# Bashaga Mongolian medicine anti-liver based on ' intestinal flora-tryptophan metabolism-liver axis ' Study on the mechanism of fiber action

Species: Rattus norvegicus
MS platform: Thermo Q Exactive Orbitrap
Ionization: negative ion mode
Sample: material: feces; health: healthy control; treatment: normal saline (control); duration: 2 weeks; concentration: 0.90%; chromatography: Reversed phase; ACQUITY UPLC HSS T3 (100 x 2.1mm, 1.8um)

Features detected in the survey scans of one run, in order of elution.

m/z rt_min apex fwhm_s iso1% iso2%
387.009 4.33 1.4e5 6 - -
517.317 4.33 1.3e5 39 - -
216.013 4.33 1.2e5 291 - -
163.039 4.33 1.2e5 11 - -
361.202 4.33 1.1e5 15 - -
349.168 4.33 8.8e4 28 - -
571.349 4.33 6.8e4 19 - -
373.169 4.36 4.3e5 24 23 -
501.322 4.36 3.1e5 9 43 -
414.028 4.36 2.4e5 9 - -
448.997 4.36 2.2e5 9 - -
239.128 4.36 9.5e4 24 - -
417.265 4.36 9.3e4 56 - -
198.808 4.36 9.1e4 41 - -
415.067 4.36 7.6e4 11 - -
553.374 4.36 6.7e4 24 - -
171.065 4.36 5.2e4 24 - -
351.218 4.40 3.2e5 22 22 -
403.270 4.40 2.6e5 13 - -
565.247 4.40 1.9e5 11 - -
547.294 4.40 1.9e5 13 - -
457.296 4.40 1.7e5 9 - -
419.280 4.40 1.5e5 30 - -
180.899 4.40 9.6e4 15 - -
525.289 4.40 9.4e4 9 - -
542.316 4.40 7.3e4 19 - -
145.930 4.40 6.1e4 30 - -
463.307 4.44 3.1e5 43 37 -
453.236 4.44 2.6e5 6 - -
459.276 4.44 2.4e5 13 - -
459.094 4.44 2.0e5 9 - -
226.824 4.44 1.2e5 91 - -
500.298 4.44 1.2e5 11 - -
435.239 4.44 5.4e4 46 - -
439.180 4.44 4.8e4 54 - -
529.283 4.44 4.7e4 26 - -
541.315 4.44 4.5e4 11 - -
160.024 4.44 2.7e4 13 - -
167.143 4.47 3.8e5 6 - -
321.171 4.47 2.9e5 11 - -
